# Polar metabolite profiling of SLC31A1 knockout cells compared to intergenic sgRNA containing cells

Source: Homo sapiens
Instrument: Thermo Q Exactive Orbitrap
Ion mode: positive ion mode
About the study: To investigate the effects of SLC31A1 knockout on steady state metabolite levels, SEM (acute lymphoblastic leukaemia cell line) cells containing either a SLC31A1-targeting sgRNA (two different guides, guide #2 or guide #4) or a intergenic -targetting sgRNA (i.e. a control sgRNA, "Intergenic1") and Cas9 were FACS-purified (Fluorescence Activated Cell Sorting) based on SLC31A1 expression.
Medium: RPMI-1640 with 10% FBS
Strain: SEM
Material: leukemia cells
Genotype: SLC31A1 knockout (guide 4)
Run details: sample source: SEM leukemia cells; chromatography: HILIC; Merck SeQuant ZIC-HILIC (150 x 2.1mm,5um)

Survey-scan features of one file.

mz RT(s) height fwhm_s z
110.057 585 8.7e5 8 -
328.066 585 8.5e5 9 -
267.118 585 6.5e5 24 -
117.066 585 3.6e5 8 -
216.063 587 1.7e6 10 -
158.154 587 3.4e5 121 -
144.048 587 3.3e5 22 -
71.073 588 7.4e5 6 -
389.120 588 5.8e5 10 -
148.108 588 4.7e5 10 -
184.087 589 2.0e6 16 -
166.026 589 9.7e5 16 -
85.028 589 4.0e5 51 -
184.967 589 3.4e5 16 -
353.096 589 3.2e5 9 -
136.064 590 1.1e6 14 -
146.165 590 1.1e6 33 -
149.057 590 7.1e5 11 -
166.063 590 6.9e5 14 -
202.977 590 4.4e5 14 -
135.102 590 2.8e5 79 -
156.042 591 1.3e6 10 -
339.107 591 1.2e6 9 -
131.034 591 8.1e5 11 -
80.973 591 8.0e5 8 -
164.055 591 7.6e5 17 -
202.180 591 4.2e5 763 -
131.047 591 3.3e5 8 -
390.102 591 3.0e5 54 -
89.055 591 2.7e5 6 -
264.054 592 1.1e6 16 -
263.049 594 2.1e6 14 -
264.047 594 2.0e6 17 -
184.089 594 1.6e6 13 -
277.055 594 5.0e5 14 -
340.027 595 1.8e6 18 -
80.973 595 5.8e5 5 -
284.032 595 5.7e5 18 -
73.065 595 3.3e5 46 -
114.091 596 1.4e6 23 -
275.039 596 6.1e5 15 -
184.102 596 5.1e5 24 -
206.102 596 4.7e5 14 -
133.061 596 3.1e5 20 -
299.116 596 2.7e5 14 -
122.071 596 2.7e5 10 -
113.071 596 2.4e5 17 -
176.103 597 1.6e6 10 -
276.107 597 4.7e5 53 -
215.103 597 4.6e5 10 -
166.049 597 2.5e5 18 -
710.115 597 2.5e5 8 -
159.076 598 1.7e6 11 -
688.133 598 1.3e6 9 1
71.073 598 5.8e5 6 -
114.055 598 5.5e5 15 -
139.087 598 5.4e5 23 -
216.087 598 4.9e5 14 -
331.113 598 3.2e5 59 -
282.118 599 1.9e6 13 -
203.066 599 1.0e6 16 -
301.103 599 5.9e5 10 -
137.057 599 2.6e5 7 -
318.118 599 2.4e5 44 -
185.044 600 1.8e6 9 -
118.050 600 1.4e6 15 -
222.029 600 1.3e6 28 -
203.055 600 9.4e5 12 -
273.108 600 3.9e5 44 -
239.066 600 3.5e5 14 -
223.101 600 3.2e5 24 -
167.034 600 2.8e5 16 -
178.123 600 2.8e5 47 -
226.071 600 2.7e5 25 -
273.072 602 5.1e5 18 -
306.074 602 4.1e5 10 -
217.032 602 2.6e5 8 -
376.026 602 2.5e5 9 -
336.139 602 2.4e5 5 -
146.045 602 2.4e5 14 -
134.045 603 1.4e6 9 -
527.051 603 9.2e5 14 1
88.039 603 6.0e5 12 -
233.077 603 4.1e5 25 -
292.113 603 3.9e5 14 -
92.046 603 3.1e5 7 -
213.050 603 2.8e5 7 -
100.039 603 2.6e5 12 -
139.055 604 1.3e6 9 -
140.011 604 1.3e6 10 -
307.113 604 3.3e5 35 -
289.054 604 3.2e5 12 -
468.134 604 3.0e5 17 -
241.082 604 2.7e5 35 -
452.139 604 2.5e5 12 -
341.097 604 2.3e5 24 -
298.091 604 2.3e5 12 -
403.085 604 2.3e5 6 -
215.016 605 1.6e6 10 -
214.035 605 1.3e6 12 -
195.003 605 8.6e5 8 -
192.050 605 6.0e5 15 -
172.116 605 5.7e5 26 -
210.061 605 5.2e5 12 -
183.113 605 4.5e5 14 -
74.023 605 4.2e5 30 -
303.118 605 4.0e5 35 -
184.099 605 3.5e5 15 -
250.998 605 3.5e5 7 -
445.977 605 2.6e5 287 -
284.097 605 2.3e5 16 -
71.073 605 2.3e5 8 -
310.113 606 1.2e6 22 -
380.118 606 8.0e5 81 -
279.118 606 7.1e5 17 -
72.044 606 4.5e5 15 -
257.077 606 4.0e5 20 -
213.123 606 2.7e5 30 -
383.217 606 2.6e5 275 -
450.018 606 2.6e5 14 -
168.069 606 2.2e5 55 -
275.087 607 2.1e6 12 1
263.076 607 5.9e5 27 -
404.118 607 4.3e5 16 -
346.124 607 2.6e5 8 -
343.113 607 2.4e5 47 -
166.127 608 6.8e5 15 -
277.102 608 5.4e5 23 -
414.102 608 2.3e5 9 -
234.108 608 2.2e5 10 -
284.076 610 6.7e5 21 -
243.050 610 5.8e5 9 -
370.134 610 4.4e5 15 -
212.084 610 4.4e5 48 -
366.083 610 4.2e5 7 -
405.100 610 3.4e5 26 -
146.081 610 3.0e5 21 -
373.123 610 2.4e5 42 -
426.103 610 2.4e5 12 -
137.071 610 2.4e5 48 -
489.114 611 8.4e5 9 1
175.071 611 7.2e5 14 -
254.066 611 5.3e5 18 -
301.053 611 4.7e5 10 -
375.090 611 4.2e5 23 -
287.159 611 4.1e5 12 -
286.103 611 3.7e5 16 -
279.071 611 3.6e5 12 -
160.108 611 3.3e5 16 -
256.106 611 2.5e5 5 -
103.039 611 2.5e5 17 -
234.077 612 1.9e6 36 -
277.150 612 7.8e5 10 -
289.103 612 6.7e5 33 -
321.053 613 7.8e5 15 -
184.138 613 6.3e5 7 -
269.077 613 6.3e5 12 -
187.021 613 4.0e5 7 -
279.159 613 2.4e5 465 -
83.060 614 1.9e6 202 -
270.044 614 8.3e5 21 -
259.092 614 5.2e5 37 -
203.102 614 3.9e5 37 -
348.070 614 2.7e5 15 -
166.097 614 2.6e5 8 -
283.044 614 2.5e5 21 -
242.066 615 1.7e6 31 -
166.077 615 1.5e6 20 -
166.080 615 7.6e5 21 -
245.113 617 2.1e6 13 1
146.165 617 1.2e6 15 -
608.088 617 1.1e6 13 1
296.064 617 6.5e5 9 -
393.102 617 5.5e5 9 -
377.158 617 3.8e5 12 -
294.118 617 3.6e5 76 -
129.139 617 3.3e5 20 -
757.086 617 3.0e5 15 -
112.039 617 2.7e5 54 -
375.111 617 2.6e5 17 -
275.135 617 2.4e5 8 -
361.102 617 2.3e5 8 -
167.068 618 1.1e6 20 -
359.060 618 9.2e5 18 -
305.097 618 7.8e5 33 -
72.044 618 6.1e5 17 -
376.123 618 5.8e5 20 -
773.150 618 5.6e5 10 -
271.092 618 4.3e5 30 -
189.087 618 3.9e5 30 -
111.055 618 3.5e5 22 -
244.048 618 3.5e5 15 -
192.067 618 3.0e5 18 -
394.134 619 1.1e6 18 -
188.052 619 8.3e5 10 -
339.120 619 5.3e5 13 -
320.108 619 3.3e5 13 -
277.055 619 2.5e5 6 -
333.129 619 2.3e5 18 -
269.048 619 2.3e5 18 -
